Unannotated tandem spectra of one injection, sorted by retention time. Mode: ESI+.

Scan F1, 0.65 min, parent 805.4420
strong (>30%): 164.0854 178.1025 501.2566 502.2593
medium (5-30%): 88.0449 165.0890 179.1054 194.0626 222.0597 238.1289 277.1779 305.1746 326.1285 376.2160 386.1902 420.2455 483.2458 805.4418

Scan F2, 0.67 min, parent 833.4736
strong (>30%): 178.1024 373.2046 391.2527 419.2485 596.3323
medium (5-30%): 150.0683 179.1057 238.1283 320.1765 374.2080 392.2558 415.2163 416.2193 420.2520 597.3351 833.4727
weak (<5%): 421.2548 598.3369

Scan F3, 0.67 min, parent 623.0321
strong (>30%): 148.0888 540.0037 623.0316
medium (5-30%): 194.0990 238.1287 331.9438 351.9519 361.2406 389.2358 393.9634 413.9703 415.9670 455.9830 457.9788 475.9890 477.9854 541.0048 558.0155

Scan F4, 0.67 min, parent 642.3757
strong (>30%): 148.0891 210.0949 238.1280 377.2355
medium (5-30%): 131.0239 149.0361 150.0685 192.0829 196.0784 210.0402 211.0978 214.0355 228.0526 239.1310 378.2389 405.2314 406.2365 642.3745

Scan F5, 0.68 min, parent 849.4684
strong (>30%): 150.0683 178.1026 179.0501 346.1935 391.2516 407.2484 419.2480 435.2440 551.2727 552.2789 849.4684
medium (5-30%): 161.0380 238.1293 240.1078 389.2005 408.2535 415.2168 436.2463

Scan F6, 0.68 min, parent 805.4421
strong (>30%): 164.0854 501.2563
medium (5-30%): 88.0444 165.0894 178.1023 194.0623 222.0603 238.1292 277.1780 305.1753 326.1291 376.2165 386.1878 420.2427 483.2448 502.2603 503.2615 805.4416

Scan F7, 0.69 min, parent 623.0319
strong (>30%): 148.0888 477.9850 540.0038 623.0320
medium (5-30%): 238.1281 289.9312 331.9447 351.9507 361.2399 389.2359 393.9639 413.9717 415.9668 455.9831 475.9896 541.0065 558.0153
weak (<5%): 457.9781

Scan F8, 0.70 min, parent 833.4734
strong (>30%): 178.1023 373.2045 391.2528 419.2485 596.3324
medium (5-30%): 150.0679 179.1061 238.1278 320.1765 374.2071 392.2548 415.2170 416.2184 420.2524 597.3356 598.3372 833.4718
weak (<5%): 421.2551

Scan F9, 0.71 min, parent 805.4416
strong (>30%): 164.0854 501.2560 502.2592
medium (5-30%): 88.0444 98.0314 165.0891 194.0619 222.0606 238.1289 277.1783 305.1741 326.1295 376.2149 386.1891 420.2419 483.2458 503.2593 805.4405

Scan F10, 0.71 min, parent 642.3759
strong (>30%): 148.0881 210.0950 238.1280 377.2358 405.2324
medium (5-30%): 131.0243 150.0675 168.1177 196.0252 196.0775 210.0425 211.0980 306.1622 378.2392 406.2348 418.1585 452.1193 642.3750

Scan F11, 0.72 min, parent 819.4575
strong (>30%): 178.1025
medium (5-30%): 179.1058 326.1285 501.2572 502.2596 819.4572
weak (<5%): 319.1913

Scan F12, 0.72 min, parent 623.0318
strong (>30%): 540.0039 623.0317
medium (5-30%): 148.0888 331.9437 351.9520 393.9641 413.9712 415.9664 455.9832 475.9899 477.9858 541.0066 558.0153
weak (<5%): 289.9309 353.9480 457.9778

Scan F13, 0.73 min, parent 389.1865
strong (>30%): 163.0510 177.0686 191.0493 199.0542 231.0837
medium (5-30%): 105.0412 117.0419 129.0448 131.0583 151.0134 168.0799 192.0524 198.0813 200.0590 209.0990 232.0873 325.1312 343.1427

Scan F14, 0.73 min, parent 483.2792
strong (>30%): 483.2795
medium (5-30%): 100.0828 182.0068 196.0248 200.0197 210.0406 214.0352 329.1733 343.1908 344.1941 347.1853 361.2022
weak (<5%): 150.0140 155.9896 178.0125 228.0541 330.1781 481.2665

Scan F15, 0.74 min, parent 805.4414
strong (>30%): 164.0848 501.2565 502.2598
medium (5-30%): 88.0449 148.0888 165.0901 194.0622 277.1761 305.1751 326.1265 327.1338 368.1812 376.2153 386.1898 420.2457 463.2733 483.2487 805.4430

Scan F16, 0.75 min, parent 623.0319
strong (>30%): 540.0043 623.0319
medium (5-30%): 331.9450 351.9507 393.9638 413.9699 415.9665 455.9834 475.9900 477.9856 541.0072 558.0150
weak (<5%): 269.9240 289.9313 353.9471 457.9792 478.9854

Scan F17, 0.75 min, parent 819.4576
strong (>30%): 178.1024
medium (5-30%): 179.1059 326.1283 501.2564 502.2601 819.4562
weak (<5%): 319.1910 390.2324

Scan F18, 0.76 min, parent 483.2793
strong (>30%): 483.2796
medium (5-30%): 100.0830 214.0358 329.1752 343.1891 347.1859 361.2007
weak (<5%): 178.0121 182.0091 196.0248 200.0184 210.0398 228.0549 330.1756 344.1937 348.1887 362.2066 481.2606

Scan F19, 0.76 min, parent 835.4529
strong (>30%): 178.1024 835.4539
medium (5-30%): 161.0380 179.1058 222.0957 274.1311 326.1282 483.2452 501.2570 502.2593 643.3013 756.3892 774.3972 775.4023
weak (<5%): 194.0978 484.2520

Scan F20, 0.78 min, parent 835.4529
strong (>30%): 178.1023 835.4519
medium (5-30%): 161.0384 179.1059 194.0987 222.0958 274.1306 326.1285 483.2458 501.2567 502.2611 774.3991 775.4011
weak (<5%): 643.3050

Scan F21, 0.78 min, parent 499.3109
strong (>30%): 499.3110
medium (5-30%): 343.1902 363.2180 497.2953
weak (<5%): 344.1938 361.2016 364.2197 496.2843

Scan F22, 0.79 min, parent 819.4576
strong (>30%): 178.1025
medium (5-30%): 179.1049 501.2567 502.2590 819.4534
weak (<5%): 326.1260

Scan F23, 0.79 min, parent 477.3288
strong (>30%): 136.0509 168.0806 185.1087 321.2060 350.2605
medium (5-30%): 100.0830 137.0537 153.0789 169.0837 186.1118 234.1693 262.1671 322.2105 323.2217 341.2360 343.1897 351.2644
weak (<5%): 146.0937

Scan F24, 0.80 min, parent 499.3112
strong (>30%): 499.3113
medium (5-30%): 343.1900 344.1919 363.2173 497.2942
weak (<5%): 364.2223

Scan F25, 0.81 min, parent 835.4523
strong (>30%): 178.1022
medium (5-30%): 161.0378 179.1053 194.0998 222.0964 274.1314 326.1282 483.2467 501.2573 502.2590 774.3985 775.4010 835.4539
weak (<5%): 335.1867 484.2495 643.3045

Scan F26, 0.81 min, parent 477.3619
strong (>30%): 350.2605 477.3648
medium (5-30%): 136.0510 168.0807 185.1088 262.1671 321.2067 351.2635
weak (<5%): 234.1699 363.2921

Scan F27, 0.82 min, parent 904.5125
strong (>30%): 164.0861 289.1432 353.1985 474.2929 502.2887 649.3613 650.3647 886.4974
medium (5-30%): 238.1274 245.1131 307.1557 377.2335 405.2286 458.2629 503.2913 623.3428 887.5041 904.5119

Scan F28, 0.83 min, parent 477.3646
strong (>30%): 350.2608 477.3652
medium (5-30%): 351.2646
weak (<5%): 136.0508 168.0813 262.1668 363.2923

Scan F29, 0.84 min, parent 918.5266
strong (>30%): 178.1025 391.2523 663.3762 664.3776
medium (5-30%): 179.1067 238.1292 353.1992 392.2551 419.2492 440.2493 566.3222 637.3606 638.3612 665.3846 681.3853 900.5135 901.5181 918.5269

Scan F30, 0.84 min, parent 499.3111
strong (>30%): 499.3115
medium (5-30%): 343.1905 344.1932 497.2916
weak (<5%): 100.0824 105.0414 163.0535 172.9918 191.0880 194.0440 216.1066 217.0243 363.2192 408.4400 452.1350 483.2799 496.2759 497.2192

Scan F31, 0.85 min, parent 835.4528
strong (>30%): 178.1024 835.4539
medium (5-30%): 161.0389 179.1059 194.0614 222.0953 274.1299 326.1297 335.1881 483.2436 501.2575 502.2570 643.3062 774.3959 775.4039
weak (<5%): 327.1321 442.2289 756.3892

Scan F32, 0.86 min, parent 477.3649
strong (>30%): 350.2607 477.3648
medium (5-30%): 351.2634
weak (<5%): 262.1671 363.2925

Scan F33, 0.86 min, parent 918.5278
strong (>30%): 178.1028 391.2522 663.3771 664.3810
medium (5-30%): 179.1056 238.1271 320.1753 353.1987 392.2567 419.2477 440.2489 566.3197 637.3601 638.3596 665.3824 900.5175 901.5187 918.5266

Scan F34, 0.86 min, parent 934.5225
strong (>30%): 178.1024 179.0501 435.2426 934.5228
medium (5-30%): 161.0376 240.1092 346.1931 353.2001 374.1909 391.2526 407.2474 414.2340 419.2490 592.2972 636.3266 855.4605 856.4647 873.4640

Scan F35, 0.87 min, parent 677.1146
strong (>30%): 452.1233 641.1374 643.1342
medium (5-30%): 210.0402 211.9810 264.0546 453.1261 454.1180 581.1123 642.1392 644.1395 677.1149
weak (<5%): 400.0528 455.1284

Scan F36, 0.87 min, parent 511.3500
strong (>30%): 384.2455 511.3481
medium (5-30%): 105.0417 343.1915 375.2182 385.2490
weak (<5%): 97.0719 106.0431 136.0507 191.0356 262.1661 313.2263 344.1943 376.2229 397.2784 411.2215 479.2905 509.2961

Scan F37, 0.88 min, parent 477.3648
strong (>30%): 350.2603 477.3644
medium (5-30%): 136.0508 168.0806 185.1086 321.2073 339.2184 351.2634
weak (<5%): 262.1662 363.2924

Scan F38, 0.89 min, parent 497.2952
strong (>30%): 497.2954
medium (5-30%): 343.1901 361.2018
weak (<5%): 344.1933 362.2051 495.2797

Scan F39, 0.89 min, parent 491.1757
strong (>30%): 100.0827 196.0238 214.0360 224.0570 321.2070 339.2180
medium (5-30%): 101.0857 136.0513 168.0807 170.0054 185.1085 188.0184 197.0273 215.0401 242.0690 313.2263 322.2099 335.2234

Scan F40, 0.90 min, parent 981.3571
strong (>30%): 100.0829 981.3567
medium (5-30%): 101.0860 214.0350 224.0578 242.0699 945.3800 946.3839 947.3804
weak (<5%): 516.2324 948.3780

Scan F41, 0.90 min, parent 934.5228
strong (>30%): 178.1017 179.0498 240.1084 435.2438 934.5221
medium (5-30%): 161.0372 244.1038 335.1852 346.1923 353.1982 391.2530 407.2483 419.2497 497.2953 592.3024 637.3332 855.4537 873.4644

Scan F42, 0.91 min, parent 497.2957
strong (>30%): 497.2957
medium (5-30%): 343.1905 361.2019
weak (<5%): 344.1931 362.2049 495.2794

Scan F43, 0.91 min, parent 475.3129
strong (>30%): 136.0512 168.0808 185.1089 321.2071 339.2184 350.2606
medium (5-30%): 109.0732 127.0865 153.0792 169.0842 186.1120 322.2101 340.2216 351.2646
weak (<5%): 137.0541

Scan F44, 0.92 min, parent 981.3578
strong (>30%): 100.0827 981.3568
medium (5-30%): 101.0858 224.0569 242.0688 497.2960 516.2359 945.3773 946.3851 947.3793 948.3874
weak (<5%): 196.0238 214.0369

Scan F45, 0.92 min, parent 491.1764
strong (>30%): 100.0829 168.0806 185.1091 196.0240 214.0363 224.0570 321.2068 339.2194
medium (5-30%): 136.0515 153.0796 170.0062 178.0131 197.0269 215.0389 242.0697 322.2109 335.2229 340.2237

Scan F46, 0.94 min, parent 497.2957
strong (>30%): 497.2956
medium (5-30%): 343.1903 361.2017
weak (<5%): 344.1939 362.2053 495.2804

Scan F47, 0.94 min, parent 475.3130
strong (>30%): 136.0511 168.0808 185.1089 321.2070 339.2188
medium (5-30%): 109.0732 127.0858 137.0545 153.0795 169.0838 186.1121 322.2100 340.2223 350.2602

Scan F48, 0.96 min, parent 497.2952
strong (>30%): 497.2952
medium (5-30%): 343.1903 361.2014
weak (<5%): 341.1757 344.1933 362.2044 495.2787

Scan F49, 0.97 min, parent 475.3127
strong (>30%): 136.0511 168.0807 185.1086 321.2066
medium (5-30%): 109.0732 137.0541 153.0793 169.0843 186.1120 322.2103 339.2186 340.2211 350.2608
weak (<5%): 127.0865

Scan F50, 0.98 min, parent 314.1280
strong (>30%): 268.0834
medium (5-30%): 212.0898 269.0858 286.0950
weak (<5%): 184.0923

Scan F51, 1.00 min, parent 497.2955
strong (>30%): 497.2949
medium (5-30%): 343.1898 344.1929 345.2017 361.2021 458.1144 495.2779
weak (<5%): 250.0356 341.1738 342.1577 346.2064 362.2043 456.1190 457.1216 459.1213 460.1178 494.2653

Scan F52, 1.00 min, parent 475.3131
strong (>30%): 136.0514 168.0805 185.1083 321.2067
medium (5-30%): 109.0739 137.0548 151.0531 153.0793 166.0620 169.0833 186.1133 196.0233 210.0414 214.0364 322.2094 339.2162 350.2599 351.2655

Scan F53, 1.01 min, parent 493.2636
strong (>30%): 343.1898
medium (5-30%): 341.1743 344.1930 456.1170 457.1211 458.1141 491.2462 493.2636
weak (<5%): 196.0241 214.0368

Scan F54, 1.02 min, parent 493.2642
strong (>30%): 343.1900
medium (5-30%): 341.1746 344.1932 456.1176 458.1147 493.2646
weak (<5%): 457.1218

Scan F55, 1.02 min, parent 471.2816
strong (>30%): 136.0510 168.0809 185.1084 214.0359 321.2064
medium (5-30%): 137.0548 151.0522 153.0791 169.0844 196.0229 210.0410 228.0530 322.2109
weak (<5%): 178.0115 186.1112 319.1898

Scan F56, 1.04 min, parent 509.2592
strong (>30%): 425.1992
medium (5-30%): 105.0416 168.0803 191.0378 214.0296 216.0474 256.0804 271.1014 286.0894 289.1041 343.1939 369.1719 423.1857 426.2016 427.2076 475.2513 509.2630
weak (<5%): 441.2345

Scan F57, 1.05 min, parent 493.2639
strong (>30%): 343.1903
medium (5-30%): 341.1740 344.1934 456.1171 458.1161 493.2641

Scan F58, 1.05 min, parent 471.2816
strong (>30%): 136.0513 168.0808 185.1087 321.2068
medium (5-30%): 151.0526 153.0790 169.0841 196.0240 214.0361 322.2091
weak (<5%): 137.0558 186.1127 210.0411 228.0518

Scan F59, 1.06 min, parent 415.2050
strong (>30%): 119.0588
medium (5-30%): 107.0571 120.0627 135.0563
weak (<5%): 133.0401

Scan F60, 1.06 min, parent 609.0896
strong (>30%): 196.0239 214.0360
medium (5-30%): 171.9854 178.0123 197.0271 215.0393
weak (<5%): 159.9840 207.0156

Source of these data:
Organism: Moorena bouillonii
Mass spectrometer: impact HD
This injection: latitude and longitude as deposited: 15.16 N, 145.76 E; extract: dichloromethane-methanol (2:1); material: cyanobacterial biomass; setting: Saipan; shrimp association: shrimp
Project: Moorena bouillonii extracts
MassIVE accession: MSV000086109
